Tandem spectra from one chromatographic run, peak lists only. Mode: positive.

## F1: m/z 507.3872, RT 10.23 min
103.0753 6
133.0878 5
218.1596 4
255.2314 100
256.2363 29
444.7940 5
504.3541 5

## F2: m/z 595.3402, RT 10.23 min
89.0558 12
117.0918 7
133.0871 8
166.0935 9
177.0874 6
177.1182 6
196.0799 4
199.1202 5
210.1162 8
255.2324 11
342.1975 4
348.6817 5
583.1245 4
592.4169 8
593.2595 4
593.3260 100
595.3447 99

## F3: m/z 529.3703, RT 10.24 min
111.0687 1
133.0864 2
140.0579 1
175.0857 1
177.1092 3
183.2082 1
188.0913 1
222.1391 1
247.0959 1
255.2285 1
257.1435 1
283.1502 1
414.7599 1
417.2324 1
427.2878 1
428.2720 1
441.1222 1
475.9173 1
512.7538 1
519.4426 1
520.3642 1
522.8568 2
525.8271 2
526.3287 2
526.4277 3
527.4388 1
527.8623 1
529.3710 100

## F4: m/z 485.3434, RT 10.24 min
133.0824 2
147.0776 1
157.1010 1
190.0264 1
199.1305 1
237.0738 1
243.1116 1
246.0941 1
277.0245 1
304.1563 1
326.9791 1
334.6829 1
391.2438 1
398.2045 1
443.7094 1
446.3485 1
454.0576 1
476.8405 1
477.3311 1
480.0466 1
482.3845 1
482.7620 1
483.1512 1
483.3000 2
483.3588 1
483.7301 1
483.8086 1
485.3444 100

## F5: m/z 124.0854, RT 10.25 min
115.9621 11
124.0840 100

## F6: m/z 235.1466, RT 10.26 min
91.0546 17
92.0585 5
105.0642 5
129.0674 5
131.0834 100
132.0872 17
143.0043 4
143.0832 5
157.0334 4
159.1055 5
185.0549 5
195.1393 4
218.1276 5
235.1503 13

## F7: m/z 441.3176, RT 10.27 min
95.0856 4
97.0986 3
115.1081 4
137.1342 3
148.1075 5
151.0767 3
155.0723 5
162.9008 4
177.0986 4
181.0902 4
209.0817 17
232.1104 4
234.0849 6
235.0971 4
261.0241 3
322.1071 3
338.2213 5
343.3335 3
355.2204 3
374.9652 4
405.1846 4
413.2358 4
421.3560 3
423.3213 4
439.2762 5
439.3228 6
439.7716 3
441.3223 100

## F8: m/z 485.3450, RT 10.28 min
99.0424 1
111.0782 1
131.0036 1
145.0048 1
166.0853 1
189.0988 1
193.1383 1
199.1293 1
208.0672 1
211.0890 1
211.2434 1
256.2385 1
257.2397 1
258.0785 1
283.1818 1
315.2878 1
315.7147 1
361.6670 1
370.7408 1
372.6613 1
437.8714 1
461.2210 1
465.3797 1
469.6976 1
478.3423 1
478.8328 1
482.7537 1
485.3450 100

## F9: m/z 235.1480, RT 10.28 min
91.0521 20
105.0660 8
125.0306 12
125.0933 10
127.0473 8
131.0868 100
132.0858 18
166.0988 8
172.9790 7
176.9744 5
191.0925 9
193.1081 8
210.1310 11
211.1116 7
212.1386 8
212.9551 9
213.9373 8
230.9637 6
235.1470 23

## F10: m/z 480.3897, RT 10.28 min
85.0954 6
133.0787 7
147.0990 8
166.0879 7
173.1271 7
210.1088 7
218.9203 7
238.1606 6
243.1303 7
249.0877 7
255.2305 100
256.2355 30
283.2592 13
285.2767 6
298.7188 8
320.1713 6
363.1915 8
373.2140 6
376.1528 8
377.2187 9
379.2154 9
380.9021 6
395.7473 8
410.2125 7
451.7866 6
464.3615 11
465.6575 7
480.3897 48

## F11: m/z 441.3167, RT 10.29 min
82.9414 8
85.1003 8
133.0863 8
135.9690 8
143.0883 8
151.0979 7
167.1409 6
176.0074 9
177.1602 9
190.1209 6
208.0735 7
209.0784 7
234.0903 13
235.0976 9
243.0844 11
267.1215 8
269.9394 8
272.1174 8
322.3473 10
358.8712 8
363.8629 10
375.3738 7
382.2086 7
400.9818 7
421.3776 9
422.2499 7
430.8722 13
441.3197 100

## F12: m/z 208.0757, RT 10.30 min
78.9827 2
125.9798 3
168.0743 3
171.9921 2
174.0697 2
194.0788 11
208.0745 100

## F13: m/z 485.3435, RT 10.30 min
87.0400 2
89.0631 2
133.0996 2
162.9035 3
188.0996 5
207.0258 2
220.9458 2
233.1505 3
237.1362 2
241.1166 3
318.9464 2
319.1058 2
324.6708 2
335.2596 3
338.2467 2
373.1923 2
382.8947 2
405.7679 2
448.2706 3
459.2960 2
465.3789 2
466.3903 3
471.7270 2
478.3318 6
481.2667 2
482.3203 5
483.8011 2
485.3431 100

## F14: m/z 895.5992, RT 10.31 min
178.0825 7
180.1413 11
203.0645 6
283.2676 13
284.2663 19
316.1520 9
346.1379 10
362.1534 7
376.1341 6
435.3637 7
454.1756 6
463.1169 6
479.3555 7
536.2374 7
560.9294 6
582.1783 6
639.3445 8
657.2979 6
692.3577 6
694.3630 6
704.3657 7
728.3200 6
759.3842 8
868.4674 7
891.6479 7
892.5012 12
893.5798 25
895.5947 100

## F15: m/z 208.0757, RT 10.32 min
93.0172 2
126.0538 1
133.9765 2
151.0572 2
151.1434 2
166.0966 3
179.0712 2
181.0395 2
181.0762 4
191.0634 2
208.0740 100

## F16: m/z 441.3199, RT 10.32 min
123.1285 2
131.0681 1
131.0882 2
133.0941 3
137.0571 3
165.1640 2
185.0756 2
187.7879 2
197.0606 2
210.1178 1
215.1125 1
221.1420 1
230.2195 1
232.1289 2
268.2544 1
280.2670 1
308.1800 1
332.1560 2
339.0531 2
391.6762 3
407.3516 3
417.2383 2
420.2288 2
423.3407 1
424.3317 2
424.4095 2
439.2889 3
441.3173 100

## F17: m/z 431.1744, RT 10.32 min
89.0598 9
107.0379 5
124.0769 6
147.0606 5
148.0813 9
173.1321 6
175.0741 4
194.0596 6
199.0275 7
207.0589 6
208.0783 12
209.0797 43
211.0419 6
222.0869 33
223.0970 40
224.0976 4
227.0552 12
253.0555 5
291.2213 4
330.6747 8
345.0056 6
377.2146 6
377.2476 4
410.2909 8
427.2880 5
429.2696 5
429.3364 6
431.1742 100

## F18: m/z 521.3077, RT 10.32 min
89.0655 6
101.0613 4
121.0313 6
166.0884 7
166.1063 4
177.1286 8
206.0586 4
221.0803 6
224.1852 4
242.0155 4
277.0973 6
295.0763 4
324.0514 5
388.2241 6
459.2824 4
465.2560 8
465.9116 4
489.8207 4
494.2789 4
516.8291 6
518.3337 9
518.6867 4
518.9843 4
519.2601 7
519.2957 5
519.3268 6
519.3676 16
521.3107 100

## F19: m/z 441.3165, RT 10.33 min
81.0704 2
87.0459 1
89.0559 2
100.0359 1
133.0827 3
188.1056 1
210.0867 1
212.2237 3
213.1167 1
215.1386 2
227.0119 1
229.2168 1
254.1341 1
255.2253 1
257.2363 1
277.1610 2
309.1251 2
329.1895 2
334.1591 1
361.3268 2
362.3275 1
380.8815 1
389.3351 1
422.3482 1
439.0450 1
439.2815 1
439.3134 1
441.3171 100

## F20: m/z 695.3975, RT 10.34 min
97.0988 2
207.0656 2
253.0398 3
283.2718 3
324.1015 2
345.3972 3
356.2397 2
415.1528 10
416.1317 3
426.2145 2
462.2503 2
530.0462 3
535.6539 3
581.2435 3
587.3462 3
591.2780 3
639.3281 3
640.3323 3
661.7591 3
665.3588 4
691.4926 6
691.9648 3
692.4244 2
692.5032 11
692.9932 3
693.3802 51
693.4543 6
695.3981 100

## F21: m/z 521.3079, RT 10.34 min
125.0303 6
145.0626 6
147.1001 11
191.1287 7
205.1233 7
209.1208 5
224.2016 6
236.1516 6
237.1650 6
241.1197 6
251.0850 6
273.2404 6
284.1130 6
307.2603 7
321.2829 8
377.3407 5
408.9840 6
427.2684 8
443.7604 7
445.3136 6
451.7579 10
452.8105 6
468.7369 6
518.3177 7
518.3502 6
519.3584 19
519.7335 9
521.3104 100

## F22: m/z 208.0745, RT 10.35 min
141.9758 3
146.9973 3
177.1533 4
185.0496 3
190.1176 3
191.0027 3
208.0756 100

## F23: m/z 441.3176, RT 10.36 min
83.0857 4
151.0075 4
189.0898 3
191.0446 3
209.0876 4
233.1672 4
235.0992 4
244.0565 4
257.1050 3
284.2664 4
290.2398 4
303.0651 3
310.1822 4
313.1708 3
315.1530 3
319.0056 3
320.1052 4
329.1904 4
353.2771 3
375.2412 3
377.1981 3
385.3370 3
407.6659 4
416.1661 3
416.9385 3
422.3503 5
439.2634 3
441.3164 100

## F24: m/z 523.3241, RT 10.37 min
521.3065 39
523.3226 100

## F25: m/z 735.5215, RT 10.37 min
89.0622 3
143.0683 2
207.0973 1
211.0923 2
212.0562 3
221.1403 3
226.0877 1
265.1729 2
278.2555 1
374.1515 2
375.2090 1
396.6870 1
398.2690 1
411.2864 1
420.2148 1
438.2862 1
501.6857 1
517.3699 2
536.3428 2
587.5579 1
652.3632 2
686.3388 2
690.7552 1
731.4426 2
732.5639 3
733.5070 4
733.5666 2
735.5234 100

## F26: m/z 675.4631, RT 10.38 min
208.1164 2
215.1077 2
229.1228 2
283.2612 2
303.1635 2
331.1227 3
331.1581 3
349.1708 2
359.1481 6
377.1411 2
377.1660 2
387.1758 2
405.2244 3
419.2234 2
433.2157 3
479.2646 3
497.2418 3
523.2684 2
525.2748 2
525.3004 2
599.3371 4
599.3800 3
627.3585 2
628.3774 2
672.4243 3
672.9362 3
673.4338 2
675.4641 100

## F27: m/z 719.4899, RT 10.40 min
134.0903 5
155.0638 5
174.1207 5
177.1257 5
195.0802 5
255.9675 5
315.1628 7
461.0273 5
523.3219 5
553.2994 8
555.2724 5
576.2956 7
607.3046 9
621.7562 6
624.8196 5
647.2921 11
652.4044 5
673.3214 6
674.3159 5
675.3425 26
675.9625 5
676.3441 9
677.3367 5
694.8188 6
697.9891 5
716.4774 8
717.4988 7
719.4933 100

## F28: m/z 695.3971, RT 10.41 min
637.3229 2
667.3631 2
691.4961 5
692.5013 10
693.3830 42
693.5035 3
695.3981 100

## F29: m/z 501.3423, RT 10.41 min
149.0942 58
153.0560 21
175.0751 29
177.0891 100
179.1063 22
195.1013 58
196.1045 16
203.0712 17
205.0845 27
208.1070 17
223.0925 55
251.1252 36
251.1605 59
269.0966 32
277.1378 24
279.1585 44
297.1320 26
325.1640 38
325.1962 26
351.1741 35
353.2308 41
379.2122 27
399.2797 22
425.2485 37
427.2667 95
428.2662 36
455.3001 34
499.3618 30

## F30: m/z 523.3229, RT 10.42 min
521.3091 33
523.3240 100

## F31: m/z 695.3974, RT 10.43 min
639.3334 2
667.3697 3
692.4940 4
693.3815 58
695.3975 100

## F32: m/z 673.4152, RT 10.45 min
89.0422 43
215.0725 46
215.1046 46
229.1239 62
243.1039 46
255.1015 42
257.0788 80
283.2549 38
285.1129 69
287.0871 38
303.1237 88
303.1640 57
321.0968 40
331.1492 52
359.1479 92
359.1770 65
403.1733 74
451.2337 52
497.2302 100
498.2543 42
525.2607 54
551.2791 40
571.3496 48
579.3112 40
599.3456 57
626.3535 53
627.3754 97
670.5079 52

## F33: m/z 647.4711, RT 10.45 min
113.0611 3
117.0894 3
168.0343 3
181.0544 3
201.1109 4
206.0802 3
212.2044 3
245.0282 3
251.1821 3
290.1913 3
313.0749 3
354.2124 3
389.9944 4
395.7652 4
396.7003 3
401.6538 4
449.2309 3
524.8268 4
556.3983 3
560.3732 3
580.4717 3
602.2910 4
602.4006 3
644.4104 6
644.5338 3
645.4511 8
645.9623 5
647.4713 100

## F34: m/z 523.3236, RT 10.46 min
283.2620 8
521.3088 100
523.3224 83

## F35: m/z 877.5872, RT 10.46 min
89.0585 1
165.1734 1
219.1152 1
221.1350 1
236.1596 1
248.1200 1
251.0327 1
256.1148 1
266.1283 1
309.2836 3
310.2778 3
405.1737 1
521.3143 1
540.2700 1
543.2570 1
595.3339 1
732.4012 1
761.4763 1
802.2953 1
804.4398 1
857.6285 1
873.6271 4
874.6406 2
875.0394 1
875.2903 1
875.4768 1
875.6455 1
877.5868 100

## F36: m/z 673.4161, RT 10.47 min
161.0598 46
215.0676 46
247.0935 54
257.0745 38
257.1044 39
275.1222 56
285.1114 52
289.0996 38
301.1069 72
303.1225 50
303.1544 53
321.0905 35
331.1093 66
331.1571 100
359.1441 43
377.1605 77
403.1680 41
405.2088 53
477.2065 38
497.2378 68
498.2385 39
525.2716 71
551.2690 44
597.3214 44
599.3527 55
625.3561 49
627.3781 95
671.4337 45

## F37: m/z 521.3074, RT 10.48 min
131.0676 1
151.0101 1
161.1358 1
177.0885 2
179.1025 2
197.0808 2
197.1193 2
205.0883 1
213.0732 2
223.0948 1
231.2125 2
241.0679 1
249.1481 1
255.2180 1
279.1597 2
283.2664 1
294.2337 2
349.1392 1
353.1931 2
374.9085 1
409.3686 1
427.2594 1
428.2618 1
444.2335 2
465.2376 3
519.3336 1
519.4182 2
521.3088 100

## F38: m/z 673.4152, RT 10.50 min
87.0443 32
151.0375 48
229.0845 100
257.0794 48
269.2482 36
303.0855 45
347.1084 37
349.1302 56
377.1540 49
451.2377 47
469.2050 44
477.2416 33
479.2627 45
480.2311 32
497.2307 84
523.2648 41
525.2955 42
551.2735 43
552.2913 37
579.3207 37
597.3304 37
599.3491 71
625.3530 54
626.3674 34
627.3704 41
670.4606 65
671.4525 38
671.5118 34

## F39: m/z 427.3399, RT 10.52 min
81.0690 1
85.0992 1
152.9928 1
208.0777 3
209.0837 3
209.1880 1
210.9192 1
212.1318 1
222.0884 4
236.1084 3
241.0087 1
241.0744 1
249.0705 1
256.2688 1
279.0982 1
305.1116 1
311.1318 1
325.2011 1
358.1570 1
371.1377 1
372.2086 1
390.3296 1
410.3413 1
424.0921 1
424.8048 1
425.2336 1
425.2692 1
427.3398 100

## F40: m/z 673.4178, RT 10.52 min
133.0815 23
185.0620 19
187.0721 24
227.0700 22
229.0871 43
257.0724 41
301.1028 19
303.0887 20
331.1830 21
332.1584 19
451.2298 25
469.2022 19
477.2093 28
479.2691 33
497.2592 25
523.2410 24
525.2679 27
525.3109 31
551.2909 33
571.3182 24
580.3495 28
597.3332 25
600.3481 21
625.3650 47
627.3741 42
670.4129 25
670.4545 100
671.4536 47

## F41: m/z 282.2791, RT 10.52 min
81.0697 7
84.0789 8
97.1008 10
111.1191 13
114.0920 6
121.1003 9
153.1262 8
167.0988 12
177.1628 8
180.0650 8
198.1872 8
200.8641 7
202.8780 9
214.8914 9
215.0627 8
221.1187 9
235.8763 9
240.2295 11
240.2706 6
241.8612 7
247.2455 17
248.2221 7
259.9026 11
261.9014 17
261.9365 6
265.1675 8
265.2586 10
282.2832 100

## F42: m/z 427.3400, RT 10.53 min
117.0928 3
128.0367 3
133.9308 2
149.1292 2
177.0901 2
192.0807 2
203.9917 3
205.1084 2
208.0715 2
209.0760 2
211.1779 3
216.0409 2
223.0940 3
225.1500 3
236.1052 4
243.9155 2
277.1017 2
309.2041 2
312.2098 2
338.1323 2
375.3245 2
385.1793 3
389.3026 2
408.3451 2
421.3015 2
422.1301 2
425.0649 3
427.3391 100

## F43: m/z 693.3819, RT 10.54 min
89.0613 6
133.0838 7
164.1160 3
173.1013 3
177.1127 4
188.0915 3
221.1365 4
251.1445 4
262.2008 4
309.2789 38
310.2854 5
331.1393 4
349.1700 4
349.1957 3
497.3182 3
525.3080 3
599.3227 4
627.3792 4
628.4005 5
637.3268 6
679.4979 9
681.1011 3
683.4518 3
691.0948 4
691.3809 3
691.4288 4
691.5128 8
693.3834 100

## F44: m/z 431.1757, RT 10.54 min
97.0984 2
103.0536 7
133.0988 2
175.1427 3
190.1317 2
195.1027 4
206.0561 4
210.0928 4
218.0068 2
222.0909 8
223.0193 2
223.0973 5
227.0478 3
228.0649 4
236.1123 4
253.0974 2
253.9026 3
270.0683 4
272.0497 2
283.2613 5
310.0914 2
319.0954 3
395.7722 2
398.1574 3
428.3352 10
429.1525 4
429.3481 12
431.1733 100

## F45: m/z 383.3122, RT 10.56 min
99.9883 4
109.1039 5
129.0638 4
213.0932 3
234.8873 4
245.0507 4
305.1143 2
305.2459 3
313.9008 3
317.2864 3
336.8950 3
338.1653 6
338.7977 3
340.1901 3
358.2428 5
359.1931 3
363.1814 6
380.8362 3
381.2771 2
383.3114 100

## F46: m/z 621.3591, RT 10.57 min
84.0779 3
91.0075 3
133.1027 3
151.0744 3
171.1260 3
175.1302 7
180.0382 3
185.1151 3
213.0939 3
221.9373 3
247.1015 3
249.9879 3
251.1190 3
307.2606 6
311.9463 5
363.1668 3
393.9593 3
407.8177 3
468.7194 3
479.3040 3
535.3095 3
544.8786 3
566.3085 5
585.4030 3
604.4753 3
618.3748 3
619.4394 20
621.3616 100

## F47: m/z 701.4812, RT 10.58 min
83.0847 6
113.0572 6
117.0870 6
157.1186 6
171.1746 6
183.0990 6
188.0984 6
193.1120 8
203.9853 6
210.1123 6
218.1153 7
309.2764 8
311.2975 5
325.0999 6
367.1154 6
380.7057 6
394.6886 6
448.3139 6
576.0870 6
579.1981 6
607.3100 6
628.3159 6
698.3499 7
698.5103 8
699.4789 6
699.5433 6
699.9473 9
701.4796 100

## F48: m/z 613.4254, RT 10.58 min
87.0855 3
117.0925 2
175.0895 2
177.0950 2
213.1193 4
254.1082 2
256.2409 2
275.0797 3
329.1841 2
337.0892 3
408.2009 3
410.1941 2
417.2112 2
427.9654 4
440.3229 2
452.9436 3
510.3070 2
525.3038 7
546.5962 2
553.3387 2
560.7895 2
568.3704 3
610.3376 4
610.3802 3
610.8839 2
611.0490 3
611.4130 3
613.4297 100

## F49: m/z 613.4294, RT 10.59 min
210.8178 3
229.2147 3
239.1507 5
291.8596 3
305.1617 3
359.1819 3
387.2552 3
403.1944 3
403.2502 3
441.2014 3
473.2988 3
497.2873 3
510.2662 4
520.3290 4
524.8055 3
525.3197 4
553.3203 5
561.8362 3
565.4015 3
592.0784 3
610.1679 3
610.3638 3
610.4680 3
610.8862 5
611.4224 5
611.6469 3
611.8903 3
613.4293 100

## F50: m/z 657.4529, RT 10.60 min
89.0590 12
99.0848 7
101.0960 6
117.0890 12
133.0880 6
159.1102 5
168.0434 8
179.0599 7
203.1033 13
228.1377 6
244.1657 8
245.1223 6
259.0900 7
260.1446 6
285.0776 8
313.3193 6
320.1057 8
376.1304 6
562.2951 5
572.3658 6
580.3474 6
595.7846 5
600.6993 6
601.3730 6
654.9443 8
655.4047 9
655.4763 10
657.4501 100

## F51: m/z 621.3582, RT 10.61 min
117.0940 5
171.1450 9
174.9788 6
185.0331 6
213.0630 6
221.1448 10
233.1781 7
243.9464 6
247.7857 9
253.1478 6
287.9486 7
296.1912 6
298.1677 8
302.1984 7
349.1632 6
381.3073 8
388.3322 7
397.1841 8
421.9706 6
460.1007 7
480.8395 8
502.8557 7
565.3005 8
580.1893 6
590.5981 7
618.6074 8
619.4369 28
621.3631 100

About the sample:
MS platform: maXis
Sample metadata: run type: blank; method: maXis
Dataset: Standards and Controls Relating to Belizean Sediment Metabolome Analysis
MassIVE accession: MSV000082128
